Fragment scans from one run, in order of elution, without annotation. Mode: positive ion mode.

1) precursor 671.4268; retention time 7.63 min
m=671.4243 i=100.0; m=635.9117 i=7.3; m=642.4305 i=5.7; m=668.4115 i=5.0; m=117.0899 i=4.9; m=635.4218 i=4.8; m=157.1233 i=4.6; m=391.1880 i=4.2; m=389.2608 i=3.7; m=636.4230 i=3.5

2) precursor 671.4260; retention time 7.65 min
m=671.4252 i=100.0; m=348.2883 i=21.8; m=349.2916 i=6.1; m=175.1321 i=4.4; m=668.4148 i=4.4; m=669.4124 i=3.8; m=635.4191 i=3.4; m=642.9204 i=3.1; m=450.2326 i=3.1; m=642.4234 i=3.0

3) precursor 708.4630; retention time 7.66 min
m=708.4617 i=100.0; m=389.2545 i=3.8; m=706.4603 i=2.9; m=117.0926 i=2.7; m=595.3608 i=2.5; m=267.2075 i=2.5; m=705.4448 i=2.5; m=137.1073 i=2.4; m=433.1230 i=2.4; m=697.4409 i=2.4

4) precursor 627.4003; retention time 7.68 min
m=627.3997 i=100.0; m=301.1384 i=7.0; m=348.2829 i=6.1; m=598.3906 i=5.0; m=598.9050 i=5.0; m=591.8857 i=4.8; m=624.0377 i=3.0; m=591.3839 i=3.0; m=317.1790 i=2.8; m=117.0904 i=2.3

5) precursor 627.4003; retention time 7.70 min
m=627.4001 i=100.0; m=598.9018 i=3.1; m=303.1428 i=3.1; m=598.3940 i=2.6; m=591.3870 i=2.2; m=348.2910 i=2.2; m=331.2258 i=2.2; m=108.0887 i=2.1; m=389.2433 i=1.8; m=157.1246 i=1.8

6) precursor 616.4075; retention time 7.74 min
m=331.2242 i=100.0; m=361.1826 i=48.4; m=593.3497 i=45.7; m=419.2251 i=42.0; m=103.0368 i=36.5; m=614.3819 i=31.2; m=332.2293 i=30.8; m=311.2585 i=30.4; m=478.2830 i=28.7; m=301.1371 i=27.6

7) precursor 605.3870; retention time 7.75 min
m=605.3870 i=100.0; m=576.8842 i=6.3; m=576.3818 i=5.9; m=331.2253 i=3.7; m=317.1559 i=2.9; m=569.3752 i=2.3; m=165.0967 i=2.3; m=548.0300 i=2.3; m=375.2010 i=1.9; m=603.3995 i=1.8

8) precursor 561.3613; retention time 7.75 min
m=525.3489 i=100.0; m=561.3625 i=92.4; m=525.8477 i=63.3; m=526.3522 i=30.3; m=117.0901 i=10.8; m=146.0545 i=8.0; m=558.3474 i=7.9; m=87.0428 i=7.4; m=307.2184 i=7.4; m=326.7522 i=7.4

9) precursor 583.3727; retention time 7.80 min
m=583.3732 i=100.0; m=554.3659 i=8.4; m=555.3682 i=5.1; m=554.8679 i=4.6; m=527.9985 i=3.4; m=146.0622 i=2.9; m=305.2460 i=2.9; m=287.1481 i=2.7; m=174.0497 i=2.6; m=528.3451 i=2.6

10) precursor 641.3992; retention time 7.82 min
m=641.3979 i=100.0; m=331.2222 i=48.3; m=605.3868 i=47.5; m=605.8898 i=32.8; m=606.3883 i=29.8; m=576.8838 i=22.1; m=332.2281 i=21.9; m=335.2558 i=20.9; m=576.3827 i=17.8; m=639.4230 i=15.5

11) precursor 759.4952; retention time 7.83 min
m=759.4981 i=100.0; m=670.4578 i=7.9; m=755.9902 i=4.2; m=133.0853 i=3.0; m=211.9157 i=2.9; m=80.0557 i=2.8; m=332.2312 i=2.8; m=757.4645 i=2.7; m=746.4600 i=2.6; m=719.8170 i=2.6

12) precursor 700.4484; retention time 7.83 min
m=700.4460 i=100.0; m=333.1576 i=6.6; m=103.0409 i=5.4; m=175.1342 i=5.1; m=665.4553 i=4.2; m=117.0915 i=4.1; m=257.1329 i=3.7; m=693.5690 i=3.7; m=664.4293 i=3.5; m=349.2592 i=3.4

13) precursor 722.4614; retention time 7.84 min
m=722.4598 i=100.0; m=108.0841 i=6.6; m=686.4427 i=5.6; m=175.1402 i=5.6; m=662.4416 i=5.4; m=693.4576 i=5.2; m=117.0885 i=4.9; m=720.4324 i=4.5; m=103.0410 i=4.3; m=164.0556 i=3.7

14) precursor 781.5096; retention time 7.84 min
m=781.5062 i=100.0; m=134.0992 i=17.6; m=244.1337 i=15.7; m=175.1299 i=14.4; m=344.1953 i=14.1; m=778.9598 i=13.9; m=611.3732 i=10.9; m=523.2821 i=10.0; m=715.4501 i=10.0; m=778.4821 i=10.0

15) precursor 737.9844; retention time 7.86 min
m=737.9843 i=100.0; m=736.4476 i=6.6; m=263.1382 i=4.9; m=697.4218 i=4.9; m=133.0830 i=4.7; m=117.0918 i=4.7; m=233.1682 i=4.2; m=735.9564 i=4.0; m=735.4670 i=3.9; m=389.2539 i=3.8

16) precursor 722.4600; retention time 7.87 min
m=722.4595 i=100.0; m=117.0913 i=4.5; m=133.0880 i=4.5; m=693.4564 i=3.8; m=686.9412 i=3.4; m=693.9659 i=3.4; m=720.4810 i=3.2; m=694.4673 i=3.1; m=373.2321 i=2.8; m=686.4362 i=2.8

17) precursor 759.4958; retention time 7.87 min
m=759.4938 i=100.0; m=756.4644 i=7.7; m=701.4495 i=6.7; m=755.9568 i=5.5; m=757.4695 i=4.8; m=670.4499 i=4.7; m=670.9476 i=4.6; m=373.2336 i=4.5; m=327.2232 i=4.5; m=700.4723 i=4.2

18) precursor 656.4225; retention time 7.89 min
m=656.4200 i=100.0; m=627.4138 i=2.9; m=361.1838 i=2.6; m=378.3368 i=2.6; m=313.2047 i=2.3; m=419.2244 i=2.2; m=627.9167 i=2.2; m=108.0858 i=1.9; m=117.0916 i=1.9; m=115.0733 i=1.7

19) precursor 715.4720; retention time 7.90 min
m=715.4696 i=100.0; m=117.0895 i=8.0; m=175.1356 i=5.4; m=713.4448 i=4.6; m=108.0857 i=4.0; m=711.4288 i=3.3; m=712.4398 i=2.8; m=131.0720 i=2.7; m=308.2915 i=2.7; m=711.9307 i=2.7

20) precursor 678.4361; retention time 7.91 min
m=678.4335 i=100.0; m=649.4308 i=3.5; m=649.9356 i=3.0; m=351.2516 i=2.8; m=87.0442 i=1.9; m=115.0729 i=1.9; m=676.4407 i=1.8; m=175.1296 i=1.7; m=650.4305 i=1.5; m=273.1668 i=1.5

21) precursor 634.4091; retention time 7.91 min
m=634.4078 i=100.0; m=117.0912 i=2.9; m=605.4064 i=2.9; m=605.9065 i=2.5; m=108.0847 i=2.4; m=317.1535 i=2.0; m=433.2454 i=1.9; m=389.2575 i=1.9; m=87.0414 i=1.8; m=175.1337 i=1.6

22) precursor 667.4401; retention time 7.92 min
m=579.3327 i=100.0; m=405.2127 i=94.9; m=637.3795 i=85.5; m=664.4106 i=79.5; m=521.2958 i=74.8; m=664.9139 i=74.4; m=117.0898 i=66.3; m=463.2480 i=56.9; m=665.4934 i=48.3; m=103.0371 i=44.5

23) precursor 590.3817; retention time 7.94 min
m=590.3801 i=100.0; m=554.3692 i=61.3; m=554.8707 i=48.0; m=555.3725 i=14.3; m=555.8688 i=11.8; m=335.2517 i=7.7; m=301.1397 i=7.0; m=411.3627 i=6.5; m=505.3315 i=6.3; m=345.1884 i=5.8

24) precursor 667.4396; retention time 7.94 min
m=634.4148 i=100.0; m=579.3401 i=72.8; m=664.4778 i=70.7; m=347.1698 i=67.9; m=611.0727 i=64.7; m=634.9022 i=64.1; m=449.2669 i=60.3; m=117.0908 i=59.2; m=115.0742 i=56.0; m=371.2397 i=54.9

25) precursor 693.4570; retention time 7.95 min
m=693.4545 i=100.0; m=691.4645 i=17.5; m=690.4286 i=14.7; m=656.9219 i=13.4; m=656.4228 i=12.6; m=331.2154 i=8.9; m=240.9165 i=7.0; m=339.2226 i=6.8; m=657.4260 i=6.5; m=209.1308 i=5.4

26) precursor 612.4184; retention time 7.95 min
m=108.0879 i=100.0; m=105.0730 i=97.2; m=552.0212 i=83.0; m=331.2213 i=76.2; m=441.2366 i=75.5; m=115.0785 i=73.4; m=548.8731 i=72.7; m=552.3571 i=71.4; m=576.3750 i=70.0; m=87.0451 i=64.6

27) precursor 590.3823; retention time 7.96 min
m=590.3826 i=100.0; m=554.3692 i=73.5; m=554.8726 i=45.4; m=555.3724 i=25.7; m=411.3596 i=18.4; m=533.0071 i=11.3; m=389.2480 i=10.8; m=555.8682 i=9.1; m=291.2298 i=8.9; m=532.6876 i=8.9

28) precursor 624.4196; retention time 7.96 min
m=622.0296 i=100.0; m=540.0051 i=12.7; m=477.9893 i=9.7; m=475.9926 i=5.2; m=455.9860 i=4.9; m=415.9706 i=4.1; m=393.9710 i=4.0; m=413.9792 i=3.7; m=558.0134 i=3.5; m=375.2002 i=3.4

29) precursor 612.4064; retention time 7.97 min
m=552.0297 i=100.0; m=583.8923 i=89.2; m=331.2061 i=85.2; m=333.2339 i=72.0; m=583.3878 i=67.5; m=371.2452 i=54.3; m=88.0511 i=53.2; m=575.4023 i=48.0; m=177.1187 i=45.7; m=419.2561 i=45.7

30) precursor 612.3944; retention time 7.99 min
m=612.3945 i=100.0; m=583.3878 i=8.1; m=583.8907 i=6.6; m=233.1699 i=4.4; m=584.3978 i=3.8; m=108.0904 i=3.4; m=584.8923 i=3.3; m=552.3682 i=3.3; m=331.1668 i=3.0; m=389.2241 i=2.9

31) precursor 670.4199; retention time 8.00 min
m=670.4181 i=100.0; m=634.9094 i=45.4; m=634.4105 i=40.2; m=668.4116 i=26.7; m=131.0718 i=22.9; m=667.4205 i=18.8; m=635.4071 i=18.0; m=189.1095 i=14.6; m=605.9230 i=12.3; m=117.0928 i=11.7

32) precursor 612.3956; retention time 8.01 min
m=612.3938 i=100.0; m=583.3944 i=8.5; m=583.8967 i=6.6; m=447.2632 i=3.1; m=331.1785 i=2.7; m=447.2968 i=2.5; m=117.0898 i=2.3; m=389.2243 i=2.2; m=233.1755 i=2.1; m=505.2956 i=2.1

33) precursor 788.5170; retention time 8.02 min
m=788.5157 i=100.0; m=699.9818 i=6.8; m=784.9841 i=6.1; m=117.0917 i=5.7; m=373.2335 i=4.5; m=137.1119 i=3.6; m=313.1951 i=3.5; m=331.2053 i=3.3; m=101.0968 i=3.3; m=677.4550 i=3.2

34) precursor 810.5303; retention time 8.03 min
m=810.5300 i=100.0; m=157.1050 i=6.8; m=744.9917 i=4.8; m=175.1320 i=4.7; m=721.9942 i=4.0; m=196.0223 i=4.0; m=353.2585 i=3.9; m=90.9795 i=3.8; m=313.1523 i=3.8; m=808.4166 i=3.7

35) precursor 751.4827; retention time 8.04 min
m=751.4798 i=100.0; m=117.0905 i=6.9; m=722.4788 i=4.6; m=389.2495 i=3.6; m=233.1725 i=3.3; m=175.1284 i=3.2; m=429.2711 i=2.9; m=300.8807 i=2.8; m=722.9916 i=2.8; m=749.4808 i=2.6

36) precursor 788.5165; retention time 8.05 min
m=788.5172 i=100.0; m=175.1310 i=8.7; m=108.0835 i=7.7; m=786.4801 i=5.3; m=699.4753 i=4.8; m=784.9973 i=4.1; m=117.0897 i=3.9; m=683.4220 i=3.7; m=121.1065 i=3.5; m=785.9939 i=3.5

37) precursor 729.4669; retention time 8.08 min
m=729.4681 i=100.0; m=391.1951 i=3.0; m=389.2488 i=2.4; m=275.1065 i=2.2; m=700.4752 i=2.1; m=108.0856 i=2.1; m=117.0896 i=2.0; m=99.0781 i=1.9; m=233.1726 i=1.7; m=727.4207 i=1.7

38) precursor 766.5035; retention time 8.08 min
m=766.5009 i=100.0; m=729.9619 i=3.7; m=117.0898 i=3.0; m=206.1329 i=3.0; m=763.4836 i=3.0; m=729.4586 i=2.9; m=697.4297 i=2.5; m=313.2021 i=2.3; m=325.2100 i=2.3; m=764.4825 i=2.2

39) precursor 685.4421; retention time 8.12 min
m=685.4427 i=100.0; m=117.0908 i=3.2; m=656.4387 i=2.9; m=656.9467 i=2.7; m=175.1304 i=1.5; m=233.1784 i=1.3; m=682.4692 i=1.2; m=594.3537 i=1.1; m=657.4385 i=1.0; m=99.0782 i=1.0

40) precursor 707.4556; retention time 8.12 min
m=707.4553 i=100.0; m=678.9555 i=3.0; m=678.4557 i=2.7; m=705.4683 i=2.7; m=117.0942 i=2.2; m=103.0370 i=2.0; m=133.0874 i=2.0; m=104.0403 i=1.9; m=157.1026 i=1.7; m=191.0839 i=1.6

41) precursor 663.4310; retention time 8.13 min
m=663.4294 i=100.0; m=661.4662 i=3.6; m=634.9305 i=3.1; m=634.4281 i=3.0; m=375.1979 i=2.4; m=337.2733 i=2.0; m=635.9349 i=1.8; m=115.0734 i=1.7; m=433.2455 i=1.7; m=317.1578 i=1.6

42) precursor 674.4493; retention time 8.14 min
m=361.1815 i=100.0; m=671.4184 i=86.7; m=117.0924 i=83.3; m=535.3093 i=83.3; m=419.2247 i=81.7; m=593.3552 i=80.4; m=651.3957 i=77.9; m=477.2698 i=65.0; m=147.0640 i=53.0; m=670.9338 i=45.1

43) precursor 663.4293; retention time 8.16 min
m=663.4288 i=100.0; m=375.2104 i=2.1; m=634.4261 i=2.0; m=661.4641 i=1.9; m=634.9285 i=1.7; m=175.1368 i=1.4; m=433.2404 i=1.2; m=317.1577 i=1.2; m=108.0849 i=1.1; m=635.4305 i=1.0

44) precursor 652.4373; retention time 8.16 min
m=375.1979 i=100.0; m=549.3274 i=90.4; m=491.2830 i=81.4; m=607.3644 i=51.7; m=337.2709 i=43.5; m=433.2394 i=34.8; m=103.0390 i=34.5; m=175.1353 i=33.7; m=338.2737 i=27.1; m=233.1717 i=20.6

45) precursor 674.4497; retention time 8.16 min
m=535.3097 i=100.0; m=651.4018 i=88.8; m=419.2258 i=87.5; m=103.0383 i=75.1; m=593.3510 i=73.3; m=671.4196 i=71.1; m=477.2629 i=68.9; m=117.0894 i=64.9; m=361.1857 i=49.3; m=389.2443 i=48.0

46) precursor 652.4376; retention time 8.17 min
m=491.2836 i=100.0; m=375.1998 i=95.7; m=433.2414 i=90.9; m=607.3693 i=64.5; m=549.3201 i=62.5; m=175.1317 i=52.6; m=161.0849 i=46.9; m=103.0386 i=43.6; m=337.2693 i=41.8; m=389.2568 i=38.8

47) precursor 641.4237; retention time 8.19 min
m=641.4146 i=100.0; m=612.4087 i=13.3; m=581.7079 i=10.7; m=612.9077 i=6.7; m=581.3807 i=6.6; m=586.0490 i=6.4; m=108.0846 i=6.1; m=89.0574 i=5.7; m=337.2716 i=5.1; m=582.0544 i=4.8

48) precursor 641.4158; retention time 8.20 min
m=641.4169 i=100.0; m=612.9097 i=8.1; m=612.4154 i=5.3; m=331.2079 i=3.6; m=337.2753 i=2.7; m=586.0600 i=2.7; m=582.0396 i=2.6; m=419.2736 i=2.3; m=581.7265 i=2.2; m=613.4113 i=2.2

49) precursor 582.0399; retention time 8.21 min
m=582.0441 i=100.0; m=117.0916 i=40.3; m=579.3450 i=34.9; m=301.1445 i=34.3; m=115.0751 i=27.0; m=519.3158 i=27.0; m=447.2863 i=24.8; m=534.2220 i=21.8; m=579.9221 i=21.5; m=90.9738 i=20.4

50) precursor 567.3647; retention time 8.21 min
m=567.3630 i=100.0; m=313.1950 i=17.7; m=565.3359 i=15.2; m=564.6708 i=14.8; m=553.3217 i=12.3; m=447.2972 i=12.1; m=195.0522 i=11.1; m=389.2549 i=10.9; m=306.1625 i=10.7; m=295.2113 i=10.3

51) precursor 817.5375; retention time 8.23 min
m=817.5368 i=100.0; m=814.5195 i=7.7; m=451.2462 i=5.4; m=814.0065 i=4.8; m=157.1033 i=4.5; m=447.2896 i=4.2; m=144.0721 i=3.7; m=815.0483 i=3.7; m=195.0911 i=3.5; m=625.3751 i=3.4

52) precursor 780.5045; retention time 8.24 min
m=780.5012 i=100.0; m=117.0889 i=4.9; m=751.4920 i=4.3; m=108.0854 i=3.8; m=747.4601 i=3.6; m=429.2775 i=3.4; m=147.0654 i=3.3; m=233.1749 i=3.3; m=752.0236 i=3.2; m=752.4894 i=2.8

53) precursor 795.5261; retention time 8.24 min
m=795.5250 i=100.0; m=117.0908 i=6.1; m=792.4952 i=5.7; m=108.0857 i=4.8; m=186.1247 i=4.0; m=175.1362 i=4.0; m=201.1320 i=3.9; m=115.0720 i=3.7; m=793.4996 i=3.4; m=367.2779 i=3.1

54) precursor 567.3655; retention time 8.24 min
m=567.3651 i=100.0; m=158.9622 i=21.8; m=133.0859 i=14.6; m=389.2533 i=12.1; m=117.0887 i=10.9; m=507.2465 i=9.4; m=375.8884 i=9.2; m=447.2892 i=9.2; m=234.0391 i=8.9; m=104.8754 i=8.8

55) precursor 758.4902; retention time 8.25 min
m=758.4896 i=100.0; m=175.1333 i=3.9; m=117.0900 i=3.2; m=730.4898 i=3.2; m=87.0453 i=3.0; m=108.0865 i=2.8; m=729.4902 i=2.7; m=99.0779 i=2.7; m=245.1343 i=2.2; m=755.4465 i=2.2

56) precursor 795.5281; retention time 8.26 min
m=795.5245 i=100.0; m=117.0911 i=7.2; m=791.9852 i=4.8; m=115.0770 i=3.5; m=792.5040 i=3.4; m=793.0100 i=3.0; m=349.1798 i=2.7; m=447.2896 i=2.4; m=175.1343 i=2.3; m=758.9756 i=2.3

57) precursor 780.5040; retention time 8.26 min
m=780.5022 i=100.0; m=157.1068 i=5.2; m=751.5043 i=4.8; m=186.1221 i=4.7; m=447.2916 i=3.9; m=117.0922 i=3.7; m=639.3860 i=3.5; m=755.4880 i=3.0; m=233.1736 i=2.7; m=177.1110 i=2.6

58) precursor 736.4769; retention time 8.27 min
m=736.4758 i=100.0; m=117.0905 i=3.6; m=233.1742 i=3.6; m=707.4819 i=3.5; m=700.4661 i=3.4; m=175.1329 i=3.3; m=108.0841 i=2.5; m=389.2471 i=2.3; m=99.0797 i=2.2; m=707.9683 i=2.2

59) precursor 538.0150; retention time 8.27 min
m=538.0110 i=100.0; m=535.3295 i=54.4; m=371.2449 i=29.3; m=313.1903 i=26.2; m=344.2214 i=22.9; m=498.2783 i=22.1; m=536.3455 i=21.3; m=96.0914 i=20.4; m=505.3187 i=20.4; m=145.0233 i=20.2

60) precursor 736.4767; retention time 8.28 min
m=736.4755 i=100.0; m=707.9717 i=3.7; m=108.0862 i=3.2; m=347.1667 i=2.6; m=405.2126 i=2.5; m=707.4659 i=2.2; m=117.0911 i=2.0; m=118.0955 i=1.8; m=157.1204 i=1.6; m=389.2526 i=1.4

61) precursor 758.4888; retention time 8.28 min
m=758.4894 i=100.0; m=99.0802 i=4.8; m=730.4829 i=3.4; m=117.0918 i=2.9; m=233.1764 i=2.4; m=108.0836 i=2.4; m=389.2454 i=2.3; m=729.4824 i=2.1; m=729.9776 i=1.9; m=756.9772 i=1.8

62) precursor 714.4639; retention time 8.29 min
m=714.4632 i=100.0; m=678.4624 i=2.5; m=685.4668 i=2.2; m=361.1811 i=1.8; m=685.9553 i=1.7; m=117.0889 i=1.6; m=593.3559 i=1.6; m=175.1322 i=1.5; m=313.1994 i=1.5; m=419.2246 i=1.5

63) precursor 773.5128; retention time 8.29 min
m=773.5105 i=100.0; m=99.0808 i=4.6; m=117.0906 i=4.0; m=770.5035 i=3.3; m=707.9789 i=3.0; m=133.0863 i=2.9; m=538.3331 i=2.8; m=771.4922 i=2.5; m=653.3995 i=2.4; m=743.4949 i=2.4

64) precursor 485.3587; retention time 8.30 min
m=485.3598 i=100.0; m=105.0362 i=12.2; m=373.2297 i=12.0; m=121.1009 i=11.8; m=212.0633 i=11.5; m=256.1202 i=11.3; m=279.1901 i=11.3; m=108.0898 i=11.1; m=148.9809 i=10.9; m=217.0865 i=10.9

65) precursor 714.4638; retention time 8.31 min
m=714.4633 i=100.0; m=685.4565 i=3.7; m=685.9705 i=3.5; m=117.0905 i=2.3; m=175.1353 i=1.8; m=652.3980 i=1.7; m=115.0756 i=1.6; m=233.1732 i=1.2; m=711.4338 i=1.1; m=477.2705 i=1.1

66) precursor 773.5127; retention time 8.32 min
m=773.5114 i=100.0; m=736.9725 i=6.1; m=157.1275 i=4.5; m=771.9946 i=3.5; m=139.0766 i=3.4; m=770.4921 i=3.4; m=505.3367 i=3.3; m=479.2903 i=3.3; m=716.9772 i=3.3; m=117.0891 i=3.0

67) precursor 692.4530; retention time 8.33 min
m=692.4521 i=100.0; m=663.9503 i=2.0; m=376.2048 i=1.7; m=433.2399 i=1.6; m=117.0906 i=1.5; m=175.1340 i=1.5; m=663.4474 i=1.4; m=317.1578 i=1.4; m=108.0867 i=1.2; m=690.4655 i=1.2

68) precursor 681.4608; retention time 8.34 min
m=433.2427 i=100.0; m=491.2867 i=83.0; m=665.4126 i=67.6; m=375.2017 i=66.9; m=549.3242 i=65.8; m=607.3689 i=64.4; m=103.0395 i=59.1; m=666.4034 i=56.1; m=492.2875 i=52.9; m=117.0912 i=51.5

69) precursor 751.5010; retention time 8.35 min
m=751.5020 i=100.0; m=714.4596 i=4.7; m=117.0905 i=4.4; m=749.4976 i=4.3; m=131.0699 i=4.1; m=103.0374 i=3.9; m=714.9614 i=3.8; m=175.1350 i=3.4; m=108.0871 i=3.1; m=667.4253 i=3.1

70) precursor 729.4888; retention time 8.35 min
m=729.4884 i=100.0; m=306.2773 i=4.4; m=726.4612 i=3.8; m=727.4590 i=3.1; m=725.9688 i=2.8; m=692.4485 i=2.8; m=692.9561 i=2.7; m=389.2533 i=2.7; m=157.1247 i=2.6; m=175.1332 i=2.3

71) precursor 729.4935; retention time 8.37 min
m=729.4913 i=100.0; m=306.2836 i=4.7; m=331.2121 i=3.8; m=727.4444 i=3.1; m=389.2588 i=3.0; m=692.9517 i=2.9; m=157.1272 i=2.8; m=692.4614 i=2.8; m=725.9753 i=2.7; m=461.2774 i=2.6

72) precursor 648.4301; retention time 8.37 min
m=648.4291 i=100.0; m=612.4148 i=87.2; m=645.4765 i=82.2; m=646.4760 i=78.1; m=612.9210 i=39.4; m=301.2146 i=27.3; m=373.2339 i=25.2; m=645.7521 i=18.2; m=586.4134 i=17.8; m=644.3620 i=16.6

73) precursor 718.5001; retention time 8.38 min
m=714.9722 i=100.0; m=715.4752 i=65.0; m=715.9733 i=30.1; m=117.0904 i=23.5; m=716.4647 i=23.5; m=389.2510 i=21.2; m=391.2303 i=18.1; m=449.2796 i=15.9; m=714.4674 i=15.6; m=313.1993 i=13.6

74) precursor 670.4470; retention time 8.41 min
m=670.4455 i=100.0; m=641.4473 i=6.1; m=641.9437 i=5.4; m=667.4069 i=2.1; m=389.2179 i=1.6; m=535.3503 i=1.6; m=331.2112 i=1.5; m=611.0908 i=1.5; m=642.4580 i=1.5; m=383.2096 i=1.4

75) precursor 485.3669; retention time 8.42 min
m=485.3663 i=100.0; m=482.3201 i=10.7; m=109.1023 i=8.1; m=282.1783 i=7.9; m=228.2379 i=7.7; m=231.0714 i=7.5; m=125.0516 i=7.4; m=379.1769 i=7.1; m=391.2315 i=7.0; m=407.2878 i=6.7

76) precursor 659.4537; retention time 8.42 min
m=505.3067 i=100.0; m=447.2584 i=55.4; m=657.4662 i=52.9; m=117.0560 i=49.6; m=313.2024 i=46.9; m=331.1734 i=39.9; m=621.3924 i=39.3; m=659.4608 i=38.4; m=389.2253 i=35.3; m=563.3544 i=35.1

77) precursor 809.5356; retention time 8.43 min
m=809.5345 i=100.0; m=117.0922 i=5.1; m=781.5358 i=4.3; m=447.3018 i=3.6; m=115.0771 i=3.1; m=180.0914 i=2.9; m=233.1818 i=2.8; m=780.5592 i=2.7; m=807.5332 i=2.4; m=787.1821 i=2.3

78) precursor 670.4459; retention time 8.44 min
m=670.4465 i=100.0; m=641.4404 i=7.2; m=641.9406 i=3.7; m=642.4402 i=3.4; m=447.2575 i=2.1; m=331.2155 i=2.0; m=447.2988 i=1.9; m=505.3269 i=1.8; m=610.0740 i=1.7; m=603.9227 i=1.6

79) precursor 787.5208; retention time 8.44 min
m=787.5192 i=100.0; m=175.1350 i=3.3; m=117.0907 i=2.5; m=759.0150 i=2.3; m=447.3000 i=2.0; m=233.1828 i=2.0; m=115.0753 i=1.9; m=103.0398 i=1.6; m=505.3433 i=1.6; m=255.1578 i=1.6

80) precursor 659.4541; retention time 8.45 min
m=563.3536 i=100.0; m=447.2593 i=99.6; m=117.0548 i=96.3; m=505.3044 i=91.0; m=389.2197 i=86.1; m=621.3869 i=84.2; m=657.4689 i=84.2; m=117.0920 i=82.3; m=115.0766 i=79.0; m=564.3503 i=65.4

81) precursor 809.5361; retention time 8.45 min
m=809.5322 i=100.0; m=175.1355 i=4.7; m=505.3302 i=4.4; m=115.0777 i=4.3; m=233.1828 i=3.9; m=157.1090 i=3.6; m=377.1802 i=3.6; m=117.0920 i=3.5; m=780.5386 i=3.5; m=103.0377 i=3.4

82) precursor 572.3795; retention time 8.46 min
m=572.3765 i=100.0; m=389.2562 i=22.4; m=233.1762 i=16.9; m=393.2117 i=14.3; m=331.2129 i=13.9; m=505.3410 i=13.7; m=447.2950 i=12.6; m=371.2364 i=11.4; m=256.1682 i=10.9; m=124.0863 i=10.7

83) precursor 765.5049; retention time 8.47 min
m=765.5046 i=100.0; m=108.0862 i=3.5; m=186.1245 i=3.2; m=175.1360 i=3.1; m=737.0015 i=3.0; m=347.1679 i=2.4; m=753.4622 i=2.4; m=736.5036 i=2.0; m=115.0770 i=1.8; m=157.1064 i=1.8

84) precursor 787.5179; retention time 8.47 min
m=787.5196 i=100.0; m=117.0926 i=3.5; m=175.1326 i=2.8; m=563.3871 i=2.7; m=505.3377 i=2.3; m=233.1799 i=2.2; m=391.2095 i=2.1; m=87.0451 i=2.0; m=759.5180 i=2.0; m=186.1284 i=1.9

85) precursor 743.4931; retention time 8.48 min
m=743.4918 i=100.0; m=115.0757 i=2.9; m=117.0917 i=2.7; m=419.2367 i=2.6; m=714.4895 i=1.8; m=157.1220 i=1.8; m=714.9891 i=1.6; m=108.0861 i=1.6; m=361.1927 i=1.5; m=371.2420 i=1.5

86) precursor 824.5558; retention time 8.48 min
m=824.5537 i=100.0; m=821.0317 i=4.2; m=389.2603 i=3.4; m=195.1098 i=3.1; m=233.1783 i=2.9; m=447.2916 i=2.8; m=359.1776 i=2.5; m=822.5815 i=2.4; m=175.1337 i=2.4; m=788.5040 i=2.1

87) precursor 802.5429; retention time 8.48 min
m=802.5413 i=100.0; m=117.0920 i=3.4; m=175.1362 i=3.1; m=769.4918 i=2.8; m=108.0871 i=2.7; m=389.2518 i=2.5; m=799.5140 i=2.5; m=387.2408 i=2.0; m=765.5119 i=2.0; m=371.2479 i=1.9

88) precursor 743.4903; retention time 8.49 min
m=743.4898 i=100.0; m=175.1359 i=2.9; m=361.1859 i=1.9; m=117.0922 i=1.9; m=389.2523 i=1.8; m=108.0861 i=1.6; m=186.1260 i=1.6; m=419.2315 i=1.5; m=99.0810 i=1.3; m=593.3541 i=1.3

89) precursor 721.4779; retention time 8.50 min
m=721.4767 i=100.0; m=692.4782 i=3.4; m=117.0911 i=2.6; m=115.0747 i=2.4; m=692.9703 i=2.2; m=563.3893 i=2.2; m=108.0848 i=2.1; m=133.0845 i=1.7; m=157.1264 i=1.7; m=693.0394 i=1.6

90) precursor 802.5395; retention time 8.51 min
m=802.5396 i=100.0; m=175.1391 i=3.4; m=108.0843 i=3.3; m=800.4893 i=3.3; m=255.1634 i=3.0; m=133.0948 i=2.9; m=327.2295 i=2.7; m=389.2573 i=2.7; m=429.2843 i=2.6; m=331.2082 i=2.5

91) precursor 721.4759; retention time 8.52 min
m=721.4739 i=100.0; m=692.4733 i=3.1; m=108.0852 i=2.8; m=99.0804 i=2.5; m=117.0934 i=2.0; m=433.2409 i=1.6; m=447.2972 i=1.5; m=664.4400 i=1.4; m=693.4750 i=1.3; m=103.0410 i=1.3

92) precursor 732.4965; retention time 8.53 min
m=117.0910 i=100.0; m=175.1321 i=90.0; m=651.4016 i=88.9; m=477.2699 i=88.5; m=306.2785 i=84.7; m=361.1839 i=84.3; m=729.4684 i=80.9; m=593.3492 i=76.7; m=709.4428 i=75.5; m=728.8173 i=75.1

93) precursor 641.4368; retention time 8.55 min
m=641.4370 i=100.0; m=581.0438 i=2.9; m=505.3357 i=2.1; m=389.2498 i=1.6; m=639.4084 i=1.5; m=117.0929 i=1.3; m=313.2009 i=1.2; m=557.3296 i=1.1; m=621.4097 i=1.0; m=621.0682 i=1.0

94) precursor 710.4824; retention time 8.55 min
m=117.0928 i=100.0; m=491.2820 i=94.8; m=103.0389 i=84.4; m=665.4102 i=79.0; m=433.2418 i=78.0; m=607.3698 i=69.0; m=375.2012 i=58.6; m=549.3287 i=57.6; m=389.2523 i=54.4; m=608.3720 i=53.2

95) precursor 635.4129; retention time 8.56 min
m=635.4102 i=100.0; m=505.3372 i=15.1; m=233.1771 i=12.1; m=519.3192 i=11.5; m=117.0894 i=11.4; m=164.9243 i=11.1; m=361.2020 i=10.8; m=576.0505 i=10.3; m=525.2955 i=10.2; m=371.2426 i=9.9

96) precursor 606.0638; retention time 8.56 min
m=606.0610 i=100.0; m=117.0935 i=10.8; m=481.2710 i=10.7; m=389.2519 i=10.3; m=108.0820 i=10.2; m=603.3731 i=10.1; m=87.0463 i=9.6; m=447.2950 i=8.8; m=327.2265 i=8.3; m=115.0764 i=7.2

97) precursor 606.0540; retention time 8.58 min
m=606.0522 i=100.0; m=389.2487 i=11.3; m=603.6962 i=8.3; m=597.3364 i=7.1; m=603.4089 i=7.0; m=603.3688 i=6.9; m=604.4023 i=6.7; m=505.3326 i=6.4; m=371.2365 i=6.4; m=447.2827 i=6.3

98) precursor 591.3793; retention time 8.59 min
m=591.3760 i=100.0; m=389.2469 i=11.0; m=589.0235 i=9.2; m=115.0748 i=8.2; m=588.6873 i=7.8; m=117.0905 i=7.5; m=437.2234 i=6.5; m=99.0810 i=6.1; m=87.0419 i=5.7; m=505.3256 i=5.7

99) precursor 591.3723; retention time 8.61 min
m=591.3669 i=100.0; m=553.2968 i=9.5; m=102.0642 i=8.7; m=479.2713 i=5.4; m=585.3497 i=4.6; m=527.3182 i=4.5; m=589.0211 i=4.5; m=117.0882 i=4.3; m=389.2429 i=4.2; m=175.1313 i=4.2

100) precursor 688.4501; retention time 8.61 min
m=505.2811 i=100.0; m=563.3288 i=94.4; m=117.0511 i=72.2; m=117.0891 i=67.3; m=447.2430 i=63.6; m=685.4274 i=62.0; m=621.3722 i=58.0; m=389.2348 i=53.1; m=679.4078 i=48.7; m=389.2063 i=44.2

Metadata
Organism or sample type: Mus musculus
Mass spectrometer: maXis
This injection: method: C18 reverse phase, positive ESI LC-MS/MS; time: day of treatment: d2; treatment: 6SL in drinking water; material: feces; treatment stage: Treatment
Keywords: Metabolomics
Accession: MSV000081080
